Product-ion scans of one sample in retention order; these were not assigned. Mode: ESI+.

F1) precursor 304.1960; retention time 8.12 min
           m/z  Abundance [%]
-----------------------------
       160.869             39
       185.117             62
       212.237            100
       213.233             83
       279.118             15
       288.151             38
       291.182             28
       302.131             39

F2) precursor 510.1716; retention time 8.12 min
           m/z  Abundance [%]
-----------------------------
       122.099             73
       128.954             58
       134.999             55
       172.121             77
       174.011             55
       295.091             69
       328.049             55
       371.170             65
       373.152             81
       382.673             68
       409.505             56
       428.208             60
       439.275             55
       507.347            100

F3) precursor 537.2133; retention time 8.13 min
           m/z  Abundance [%]
-----------------------------
       109.064             62
       155.076             63
       185.896             66
       187.086             75
       221.141             60
       318.787             60
       371.152             68
       388.104             79
       397.290             63
       468.340             71
       495.296            100
       496.300             72
       499.215             60
       534.513             60

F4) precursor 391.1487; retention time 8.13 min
           m/z  Abundance [%]
-----------------------------
       129.034             24
       130.965             17
       148.927             25
       149.023            100
       150.027             25
       150.056             15
       184.888             34
       186.078              6
       279.171              9
       336.138             16
       388.300             13
       389.195             13
       389.254             22
       389.344              5

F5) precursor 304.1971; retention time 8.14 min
           m/z  Abundance [%]
-----------------------------
       113.064             24
       142.998              8
       151.861              3
       189.991             30
       212.237            100
       213.234             17
       214.888             15
       258.083              3
       263.150             29
       273.119             22
       286.154             14
       288.164             14
       290.165             17
       302.245             21

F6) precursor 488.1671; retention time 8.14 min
           m/z  Abundance [%]
-----------------------------
       158.964             35
       177.107             30
       184.885             44
       246.110             29
       327.149             29
       361.208             47
       382.284             41
       413.284             37
       443.486             40
       463.306             33
       479.985             40
       485.352             35
       485.384            100
       486.390             32

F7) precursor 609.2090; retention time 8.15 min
           m/z  Abundance [%]
-----------------------------
       129.996             57
       170.935             47
       191.189             47
       197.966             53
       214.998             58
       221.078            100
       242.964             52
       270.985             53
       283.270             99
       311.301             56
       371.171             49
       441.167             52
       607.385             47
       607.434             47

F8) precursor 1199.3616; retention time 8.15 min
           m/z  Abundance [%]
-----------------------------
       155.051             49
       219.173            100
       226.953             51
       403.151             58
       422.871             48
       429.309             47
       469.918             60
       485.389             55
       642.144             47
       702.919             47
       833.068             56
       899.600             51
       950.635             49
      1152.049             50

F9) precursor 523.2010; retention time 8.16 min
           m/z  Abundance [%]
-----------------------------
       122.098             51
       129.989             63
       141.048             51
       153.013             47
       211.030             43
       252.881             42
       298.346            100
       311.297             41
       348.323             51
       369.194             40
       385.184             40
       401.410             45
       482.284             70
       521.287             44

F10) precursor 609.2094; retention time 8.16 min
           m/z  Abundance [%]
-----------------------------
       123.950             55
       134.999             53
       184.884            100
       252.877             63
       255.223             48
       268.859             58
       299.063             48
       310.311             49
       355.064             89
       484.836             52
       573.838             51
       576.378             55
       605.414             56
       606.424             63

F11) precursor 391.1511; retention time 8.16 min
           m/z  Abundance [%]
-----------------------------
        97.099             36
       119.089             49
       149.023            100
       149.866             38
       184.887             32
       222.911             28
       226.947             42
       291.104             40
       291.158             24
       337.701             37
       343.891             13
       368.703              5
       388.382             21
       389.258             37

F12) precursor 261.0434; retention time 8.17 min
           m/z  Abundance [%]
-----------------------------
       172.139            100
       173.119             85
       188.105             79
       192.874             66
       205.082             91
       233.110             66
       234.123             66
       238.960             64
       248.068             94

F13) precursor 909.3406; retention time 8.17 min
           m/z  Abundance [%]
-----------------------------
       172.110             30
       174.016             26
       184.882             28
       226.953            100
       243.945             29
       265.955             31
       288.164             26
       323.100             29
       343.224             26
       359.877             48
       430.935             27
       523.376             59
       717.962             32
       906.644             36

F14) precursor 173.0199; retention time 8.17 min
           m/z  Abundance [%]
-----------------------------
       106.106             49
       130.066             54
       142.066             48
       145.075            100
       146.103             52
       155.071             33
       156.078             45
       158.097             49
       159.091             47
       160.098             51
       171.070             42

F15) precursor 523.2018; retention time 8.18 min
           m/z  Abundance [%]
-----------------------------
        95.089             18
        99.963             18
       130.163             17
       147.111             17
       184.888             25
       233.913             18
       252.882             30
       282.031             22
       355.898             21
       385.182             19
       481.278            100
       482.276             44
       490.317             24
       521.322             26

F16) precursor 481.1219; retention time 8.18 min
           m/z  Abundance [%]
-----------------------------
       184.885             63
       194.117             83
       205.131             64
       227.040            100
       230.187             59
       231.085             56
       251.100             64
       260.056             73
       328.230             66
       329.096             80
       343.235             49
       357.958             61
       393.198             71
       465.257             64

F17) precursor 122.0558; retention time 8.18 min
           m/z  Abundance [%]
-----------------------------
       106.067             70
       107.070            100
       108.076             26
       120.077             19

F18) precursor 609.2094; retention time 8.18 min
           m/z  Abundance [%]
-----------------------------
       122.096             45
       132.986             43
       159.972             53
       185.066             44
       201.024             67
       355.063            100
       441.227             65
       481.695             48
       528.291             51
       560.407             46
       576.555             45
       576.870             56
       605.435             41
       606.884             47

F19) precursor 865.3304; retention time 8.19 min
           m/z  Abundance [%]
-----------------------------
       158.961             69
       226.957            100
       256.991             66
       270.995             61
       320.872             61
       346.810             76
       363.147             61
       369.187             61
       383.129             67
       509.046             67
       840.938             71
       857.601             71
       862.606             66
       863.589             79

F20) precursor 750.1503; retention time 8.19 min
           m/z  Abundance [%]
-----------------------------
       233.086             22
       243.938             10
       251.089             12
       317.048             15
       331.138             10
       655.318             11
       694.349             17
       695.350             16
       709.379            100
       710.380             47
       711.378             48
       712.382             27
       747.473             13
       748.509             11

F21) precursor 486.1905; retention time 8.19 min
           m/z  Abundance [%]
-----------------------------
       126.917             54
       147.123             62
       158.964             51
       172.040             57
       184.893             70
       204.095             50
       245.081             51
       276.123             51
       321.143             47
       374.226            100
       375.177             49
       375.242             53
       483.352             55
       484.350             54

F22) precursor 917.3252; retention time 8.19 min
           m/z  Abundance [%]
-----------------------------
       161.046             61
       241.087             81
       261.110             79
       263.137             59
       311.103             94
       320.324             67
       352.112             58
       523.374             74
       559.281             75
       745.472             77
       805.468             79
       857.596            100
       915.639             60
       915.681             98

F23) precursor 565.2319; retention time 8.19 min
           m/z  Abundance [%]
-----------------------------
       158.963             24
       184.882             13
       226.948             30
       258.124             15
       281.289             20
       282.285             14
       299.842             13
       311.312             14
       353.121             13
       458.328             14
       532.868             15
       562.340             13
       563.375            100
       563.571             14

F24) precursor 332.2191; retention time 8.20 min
           m/z  Abundance [%]
-----------------------------
        96.944             35
       132.156             28
       200.136             36
       240.270            100
       243.134             30
       247.098             28
       284.312             20
       312.071             26
       316.131             28

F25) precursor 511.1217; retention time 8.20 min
           m/z  Abundance [%]
-----------------------------
       122.096             85
       213.184             71
       223.741             71
       238.916             75
       268.018             97
       269.251             78
       270.316             83
       295.272             80
       298.337             71
       356.182             78
       372.160             75
       429.312            100
       452.936             93
       455.180             71

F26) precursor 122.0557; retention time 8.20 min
           m/z  Abundance [%]
-----------------------------
       106.068            100
       107.072             60
       107.655             25
       107.678             21
       107.986             10

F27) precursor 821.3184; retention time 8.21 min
           m/z  Abundance [%]
-----------------------------
       123.035             70
       131.994             71
       157.082             74
       158.963            100
       209.141             89
       218.915             70
       228.939             73
       329.253             71
       344.139             73
       350.936             73
       372.175             71
       402.291             83
       576.391             74
       686.003             71

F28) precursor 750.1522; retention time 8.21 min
           m/z  Abundance [%]
-----------------------------
       155.175              9
       226.953             12
       233.079             19
       653.328             12
       677.325             11
       693.334             25
       694.354             17
       695.341             16
       709.377            100
       710.374             58
       711.373             35
       712.376             22
       747.499             19
       748.502             10

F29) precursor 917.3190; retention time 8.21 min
           m/z  Abundance [%]
-----------------------------
       259.095             58
       260.107             51
       284.809             52
       294.940             48
       311.113             66
       333.084             61
       351.100            100
       524.371             54
       634.359             50
       858.612             54
       859.583             69
       913.643             49
       914.673             96
       915.651             66

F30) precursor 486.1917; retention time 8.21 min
           m/z  Abundance [%]
-----------------------------
       107.971             73
       129.987             53
       158.966            100
       213.004             49
       215.121             59
       257.242             62
       264.183             54
       265.061             54
       307.869             56
       374.222             56
       377.186             89
       464.140             56
       483.275             54
       483.368             92

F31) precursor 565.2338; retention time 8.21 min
           m/z  Abundance [%]
-----------------------------
       128.947             22
       189.229             25
       226.950             40
       275.039             23
       281.289             20
       289.148             19
       310.300             27
       359.092             19
       512.302             24
       519.308             22
       533.339             28
       562.417             33
       563.373            100
       563.539             23

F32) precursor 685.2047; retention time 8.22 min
           m/z  Abundance [%]
-----------------------------
       107.965             24
       158.963             47
       163.105             24
       208.132             24
       226.953            100
       317.051             24
       338.063             25
       371.143             29
       459.265             24
       642.223             25
       648.878             25
       650.420             23
       682.460             26
       683.451             24

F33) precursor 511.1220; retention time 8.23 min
           m/z  Abundance [%]
-----------------------------
       122.095             90
       129.987             96
       154.994             88
       155.073            100
       156.006             76
       173.078             96
       174.126             86
       226.941             90
       348.788             84
       365.277            100
       396.140            100
       397.793             86
       508.583             84
       509.256             82

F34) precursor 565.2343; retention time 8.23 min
           m/z  Abundance [%]
-----------------------------
       158.966             25
       226.955             24
       262.827             18
       281.303             21
       296.895             20
       327.343             17
       342.365             18
       357.965             19
       415.199             17
       473.340             17
       523.220             17
       526.526             19
       562.447             18
       563.376            100

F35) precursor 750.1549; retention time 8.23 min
           m/z  Abundance [%]
-----------------------------
       215.061             11
       269.102             17
       387.202             13
       693.354             25
       694.356             19
       695.334             14
       696.359             12
       709.376            100
       710.380             55
       711.375             39
       712.369             19
       717.962             12
       747.504             24
       748.523             14

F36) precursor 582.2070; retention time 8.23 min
           m/z  Abundance [%]
-----------------------------
       101.061             80
       122.098             89
       123.041             82
       159.966             79
       177.109             84
       283.259            100
       284.822             82
       311.297             75
       371.159             91
       372.168             80
       539.178             96
       566.501             77
       579.650             82
       579.995             98

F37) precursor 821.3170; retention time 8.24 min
           m/z  Abundance [%]
-----------------------------
       107.976             55
       150.017             41
       192.996             39
       226.948            100
       230.934             44
       299.903             41
       348.795             39
       379.910             52
       387.763             40
       427.846             46
       646.336             46
       661.497             41
       686.441             52
       724.429             49

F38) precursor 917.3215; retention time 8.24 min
           m/z  Abundance [%]
-----------------------------
       136.142             45
       161.056             47
       200.866             47
       261.115             58
       265.956             73
       287.095             88
       289.107             52
       333.096             50
       474.211             45
       634.339             55
       745.479             83
       858.609            100
       913.624             69
       914.679             81

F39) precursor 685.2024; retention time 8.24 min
           m/z  Abundance [%]
-----------------------------
       130.164             57
       140.116             57
       162.943             67
       163.080             65
       175.951             56
       184.887             57
       226.946            100
       259.918             58
       297.278             64
       329.254             69
       597.476             65
       649.284             85
       681.487             58
       683.463             74

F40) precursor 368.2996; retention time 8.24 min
           m/z  Abundance [%]
-----------------------------
        98.967             44
       129.982             56
       161.137            100
       161.981              9
       166.979             70
       184.885             61
       284.329             88
       332.135             60
       366.053             42

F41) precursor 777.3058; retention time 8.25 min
           m/z  Abundance [%]
-----------------------------
       242.923             45
       242.958             39
       282.092             43
       372.164             41
       441.294             80
       447.342             43
       458.008             43
       573.443             43
       585.849             48
       635.498             50
       655.491             60
       691.446             50
       694.910             52
       775.524            100

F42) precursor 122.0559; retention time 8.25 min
           m/z  Abundance [%]
-----------------------------
       105.118             62
       106.066            100
       107.075             82
       108.081             40

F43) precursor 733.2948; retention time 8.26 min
           m/z  Abundance [%]
-----------------------------
       107.972             98
       158.969             94
       184.890             73
       226.959             85
       294.165             73
       336.842             74
       495.394             73
       562.364            100
       574.821             73
       600.877             82
       601.785             81
       618.415             77
       663.459             73
       731.511             94

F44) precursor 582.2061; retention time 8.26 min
           m/z  Abundance [%]
-----------------------------
       107.965             67
       158.960             85
       169.154             69
       202.894             67
       226.887             67
       242.961             84
       270.130             82
       296.902             80
       301.139             82
       445.324            100
       499.171             71
       560.671             89
       574.468             89
       579.713             85

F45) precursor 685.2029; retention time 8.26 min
           m/z  Abundance [%]
-----------------------------
       104.994             73
       107.972             80
       155.972             95
       164.007             75
       259.909             73
       269.872             82
       273.316             87
       371.148             75
       478.338             71
       482.228             70
       648.316             79
       652.865             80
       682.409             77
       683.439            100

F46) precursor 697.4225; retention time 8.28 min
           m/z  Abundance [%]
-----------------------------
       226.947              4
       302.823              3
       311.296             11
       360.262              3
       360.323            100
       361.328             18
       361.369              3
       380.236              3
       424.215              3
       637.273              4
       653.316             12
       654.312              4
       655.309              7
       695.457              3

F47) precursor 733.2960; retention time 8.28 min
           m/z  Abundance [%]
-----------------------------
       123.871             74
       142.938             68
       226.957             56
       303.170             62
       329.248            100
       399.204             77
       463.169             58
       507.221             60
       547.493             61
       666.555             68
       673.504             57
       729.453             78
       730.029             58
       731.534             60

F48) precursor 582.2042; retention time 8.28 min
           m/z  Abundance [%]
-----------------------------
       107.972             74
       138.051             61
       138.107            100
       155.106             79
       249.155             61
       282.292             65
       306.147             65
       312.321             84
       331.222             68
       360.327             65
       395.281             69
       463.876             74
       545.371             92
       579.409             68

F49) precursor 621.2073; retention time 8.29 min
           m/z  Abundance [%]
-----------------------------
       215.130             91
       217.114             53
       282.279             47
       311.281             52
       354.165             51
       387.791             48
       402.276             51
       545.367             46
       555.395             50
       578.321             85
       617.634             50
       618.413             80
       619.389            100
       619.434             65

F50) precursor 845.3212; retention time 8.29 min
           m/z  Abundance [%]
-----------------------------
       207.098             49
       226.953             48
       235.094             63
       261.062             41
       270.108             43
       279.087             71
       320.210             40
       391.287             41
       395.899             43
       673.460             64
       674.457             42
       733.469             48
       785.669             42
       842.672            100

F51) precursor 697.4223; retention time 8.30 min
           m/z  Abundance [%]
-----------------------------
       173.136              3
       226.947              3
       227.736              3
       312.297              4
       360.324            100
       361.326             20
       362.334              5
       479.841              3
       565.408              4
       639.283              4
       640.277              4
       654.315              7
       655.306             13
       697.432              6

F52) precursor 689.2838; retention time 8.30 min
           m/z  Abundance [%]
-----------------------------
        97.891             38
       216.921             42
       223.087             54
       233.005             48
       295.143             39
       360.029             49
       438.651             44
       621.421             39
       642.896             40
       653.323             66
       685.441            100
       686.436             65
       686.834             48
       686.942             49

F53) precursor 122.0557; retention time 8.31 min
           m/z  Abundance [%]
-----------------------------
       106.067             44
       107.045              7
       107.075            100
       107.102             18
       107.123              7
       107.914             18
       108.065             31
       114.998             14
       120.075             27

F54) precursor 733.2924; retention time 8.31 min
           m/z  Abundance [%]
-----------------------------
       117.091             71
       224.937             75
       226.957             93
       243.949             80
       256.956             87
       294.934             82
       398.219             73
       442.159             80
       456.839             82
       689.507             82
       692.390             95
       708.121            100
       729.524             93
       731.518             84

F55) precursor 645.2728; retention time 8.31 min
           m/z  Abundance [%]
-----------------------------
       121.014             29
       137.007             60
       139.011             29
       153.004             30
       161.119             34
       197.971             29
       226.950             31
       240.958             30
       296.104             34
       371.163            100
       545.423             34
       579.359             31
       594.849             31
       605.537             29

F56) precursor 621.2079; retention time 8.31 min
           m/z  Abundance [%]
-----------------------------
       117.086             91
       129.981             51
       133.099             58
       175.954             67
       206.897             49
       226.956             55
       269.265             62
       282.082             56
       293.759             48
       296.166             58
       343.232             48
       485.241             61
       618.931             56
       619.390            100

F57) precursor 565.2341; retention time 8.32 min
           m/z  Abundance [%]
-----------------------------
       158.963             22
       184.885             21
       199.169             21
       220.080             18
       226.956             37
       235.918             15
       257.112             16
       300.142             21
       394.257             15
       519.762             21
       527.541             19
       562.371             20
       562.867             18
       563.375            100

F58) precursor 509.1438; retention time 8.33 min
           m/z  Abundance [%]
-----------------------------
       214.996             76
       226.944             60
       228.139             47
       249.211             46
       321.204             53
       361.779             59
       371.157            100
       406.242             46
       408.773             73
       455.367             49
       461.239             58
       506.355             51
       507.256             58
       507.334             63

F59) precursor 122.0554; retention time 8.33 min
           m/z  Abundance [%]
-----------------------------
       105.055             35
       106.064            100
       106.932             15
       107.071             78
       120.077             38

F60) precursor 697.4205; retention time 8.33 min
           m/z  Abundance [%]
-----------------------------
       129.158             33
       147.125             35
       153.139             30
       274.027             30
       311.294             35
       312.866             33
       327.117             29
       360.320             92
       618.391             35
       637.294             60
       639.293             35
       653.319            100
       655.319             41
       656.312             35

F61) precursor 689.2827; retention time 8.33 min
           m/z  Abundance [%]
-----------------------------
       107.972             49
       118.088             49
       133.979             49
       226.953            100
       264.925             51
       309.296             57
       314.685             62
       463.301             51
       521.711             49
       653.289             99
       669.111             53
       686.433             92
       686.823             49
       687.528             53

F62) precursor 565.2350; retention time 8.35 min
           m/z  Abundance [%]
-----------------------------
       158.964             38
       184.893             13
       217.093             11
       226.955             16
       247.027             11
       315.028             12
       326.919             13
       435.119             12
       455.245             11
       497.337             17
       529.327             12
       532.349             13
       532.872             11
       563.380            100

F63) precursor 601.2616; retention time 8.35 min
           m/z  Abundance [%]
-----------------------------
       133.986             61
       148.045             47
       158.966             52
       200.855             56
       266.165             51
       283.277             48
       284.816             47
       311.296             72
       328.191             66
       329.255             60
       517.368             57
       585.445             49
       598.394            100
       599.396             53

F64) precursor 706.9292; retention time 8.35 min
           m/z  Abundance [%]
-----------------------------
       138.044             83
       170.066             81
       226.944             85
       227.199             77
       233.202             81
       318.287             87
       366.017             79
       366.139             79
       407.202            100
       582.396             87
       591.626             77
       603.409             87
       687.148             85
       703.543             87

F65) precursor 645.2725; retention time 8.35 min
           m/z  Abundance [%]
-----------------------------
       121.015            100
       129.984             46
       137.011             44
       139.025             55
       155.029             47
       168.937             51
       171.013             46
       226.950             55
       242.951             48
       372.154             51
       441.653             45
       537.546             46
       606.390             50
       642.928             47

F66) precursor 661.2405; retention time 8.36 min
           m/z  Abundance [%]
-----------------------------
        98.078             47
       129.992             35
       172.119             37
       239.087             46
       265.062             37
       322.254             35
       358.302             33
       437.211            100
       549.350             64
       550.356             39
       588.850             39
       620.396             35
       628.420             37
       657.972             41

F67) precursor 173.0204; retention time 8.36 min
           m/z  Abundance [%]
-----------------------------
       109.852             35
       115.058             34
       116.837              4
       145.093             28
       147.063             38
       155.061             25
       156.062             32
       157.068             28
       157.089             37
       158.089             30
       159.092             37
       160.102            100

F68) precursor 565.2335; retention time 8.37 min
           m/z  Abundance [%]
-----------------------------
       218.080              8
       226.953              9
       237.026              8
       252.880              9
       279.315             10
       283.300              9
       319.225              8
       396.779             10
       525.378              8
       532.353             15
       547.312              8
       562.380             11
       562.875              8
       563.376            100

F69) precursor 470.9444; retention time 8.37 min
           m/z  Abundance [%]
-----------------------------
       108.913             13
       116.055             45
       129.142             12
       136.070             15
       172.116            100
       172.150             11
       173.119             21
       192.035             12
       223.078             14
       227.196             11
       358.796             13
       462.116             11
       469.299             11
       469.391             20

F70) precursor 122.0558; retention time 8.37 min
           m/z  Abundance [%]
-----------------------------
       106.065            100
       107.071             75
       108.073             55
       120.080             15

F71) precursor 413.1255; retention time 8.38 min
           m/z  Abundance [%]
-----------------------------
       109.104             36
       135.041             32
       137.010             36
       163.152             32
       172.108             31
       201.135             38
       237.995             47
       301.133             32
       302.142             68
       313.310             48
       343.140             35
       357.142             38
       371.156            100
       386.186             44

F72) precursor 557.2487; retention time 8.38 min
           m/z  Abundance [%]
-----------------------------
       133.980             69
       135.002             84
       199.136             97
       233.202             89
       283.270             71
       290.128             71
       298.923             72
       369.150             64
       553.354             69
       553.869             85
       554.374             84
       554.431            100
       555.383             71
       555.655             72

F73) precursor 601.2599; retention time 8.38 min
           m/z  Abundance [%]
-----------------------------
       174.009             66
       184.889             75
       226.951             69
       226.980             67
       280.137             97
       308.157             66
       314.336             64
       371.160             69
       413.265             74
       461.890             70
       537.417             66
       598.897            100
       599.404             66
       599.436             98

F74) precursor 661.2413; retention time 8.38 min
           m/z  Abundance [%]
-----------------------------
       153.078             31
       179.068             70
       189.008             30
       226.082             31
       271.149             32
       287.038             35
       290.189             32
       311.295             33
       325.094             56
       371.160             45
       437.193             31
       510.342             35
       549.337            100
       601.427             31

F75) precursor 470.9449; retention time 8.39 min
           m/z  Abundance [%]
-----------------------------
       116.053             93
       119.043             14
       128.142             15
       129.996             15
       172.035             16
       172.115            100
       173.115             28
       174.114             16
       200.863             17
       229.072             17
       254.032             16
       268.028             23
       299.359             18
       469.390             81

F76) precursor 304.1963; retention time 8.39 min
           m/z  Abundance [%]
-----------------------------
       129.034             29
       174.006             19
       185.172             22
       212.238            100
       232.097             25
       263.114             32
       272.149             24
       273.135             27
       288.158             25

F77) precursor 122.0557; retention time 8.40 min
           m/z  Abundance [%]
-----------------------------
       106.065            100
       107.075             39

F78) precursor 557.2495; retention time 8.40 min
           m/z  Abundance [%]
-----------------------------
       126.134             52
       129.992             52
       217.087             47
       257.058             46
       268.850             57
       285.848             41
       401.235             43
       424.149             39
       429.260             41
       522.329             46
       554.353             46
       554.380            100
       554.879             41
       555.408             97

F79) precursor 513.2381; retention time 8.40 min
           m/z  Abundance [%]
-----------------------------
       157.087             78
       164.928             91
       165.901             82
       172.113             95
       184.885             75
       213.115             76
       215.892             75
       243.937             75
       385.279            100
       486.895             82
       500.310             75
       509.513             82
       510.357             95
       510.815             76

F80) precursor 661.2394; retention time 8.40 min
           m/z  Abundance [%]
-----------------------------
       151.078             42
       184.891             38
       189.060             78
       225.070             62
       243.093             38
       250.892             40
       377.200             43
       437.216             58
       476.746             41
       489.311             45
       549.337            100
       559.324             43
       601.443             70
       611.048             40

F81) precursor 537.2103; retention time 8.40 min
           m/z  Abundance [%]
-----------------------------
       123.088             70
       129.994             81
       158.027             70
       158.964             68
       164.111             75
       182.912             70
       185.888             68
       199.023             75
       282.281            100
       317.094             75
       370.213             87
       420.064             73
       518.284             70
       534.474             71

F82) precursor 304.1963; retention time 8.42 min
           m/z  Abundance [%]
-----------------------------
       161.084             64
       165.010              7
       207.119             15
       212.238             55
       213.237            100
       231.082             39
       247.129             51
       249.871             31
       262.147             46
       264.142             31
       275.155             77
       289.730             20
       292.086             62
       302.117             54

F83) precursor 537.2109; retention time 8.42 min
           m/z  Abundance [%]
-----------------------------
       106.899             70
       122.096             82
       129.987            100
       147.991             74
       184.893             72
       213.140             79
       216.782             77
       282.279             86
       291.135             88
       366.237             79
       371.216             84
       372.229             91
       499.317             77
       535.339             81

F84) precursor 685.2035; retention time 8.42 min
           m/z  Abundance [%]
-----------------------------
       107.965             62
       175.954             90
       184.882            100
       200.872             69
       208.037             59
       226.948             97
       226.977             63
       251.093             62
       273.063             62
       298.248             60
       311.295             68
       331.169             62
       439.217             63
       493.234             65

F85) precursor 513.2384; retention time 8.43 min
           m/z  Abundance [%]
-----------------------------
        95.077             70
       107.090             85
       107.967            100
       136.109             52
       172.115             55
       173.075             51
       189.873             55
       209.976             48
       226.953             64
       274.752             51
       286.036             50
       330.824             48
       359.145             50
       511.340             77

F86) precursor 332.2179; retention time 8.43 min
           m/z  Abundance [%]
-----------------------------
       116.052             37
       119.086             43
       202.092             42
       231.194             36
       240.263            100
       240.271             46
       260.943             41
       290.181             26

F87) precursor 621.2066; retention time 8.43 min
           m/z  Abundance [%]
-----------------------------
       242.837             42
       267.093             41
       269.251             38
       309.324             58
       311.302             41
       334.756             42
       340.355             40
       340.380             40
       362.684             38
       611.333             40
       617.366             42
       618.434             44
       619.419             85
       619.453            100

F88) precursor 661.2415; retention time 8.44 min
           m/z  Abundance [%]
-----------------------------
       161.060             49
       162.062             37
       179.067             44
       189.055             59
       197.080             40
       207.063             53
       225.076            100
       243.087             34
       377.198             70
       437.218             30
       489.321             39
       495.276             40
       549.343             42
       601.444             62

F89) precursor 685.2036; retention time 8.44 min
           m/z  Abundance [%]
-----------------------------
       129.983            100
       138.135             40
       149.017             45
       158.149             39
       213.109             42
       226.944             40
       284.262             62
       298.286             37
       328.327             50
       347.860             39
       372.161             46
       517.293             39
       682.038             44
       683.435             38

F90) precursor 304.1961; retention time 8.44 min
           m/z  Abundance [%]
-----------------------------
       152.883             25
       156.828             10
       180.794             33
       186.091             24
       212.236            100
       213.245             24
       214.255             20
       261.142             21
       263.150             25
       288.144             20
       289.155             22

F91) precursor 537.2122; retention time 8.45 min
           m/z  Abundance [%]
-----------------------------
       107.970             42
       122.094             52
       128.952             50
       170.103             37
       196.987             36
       202.027             42
       226.950             39
       266.970             37
       268.850             40
       282.274            100
       287.020             36
       318.805             43
       369.201             75
       441.101             43

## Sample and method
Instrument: maXis
This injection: method: Bruker maXis qTOF, positive ESI, C18 reversed phase LC-MS/MS; run type: standard
Project: NIH Natural Products Library
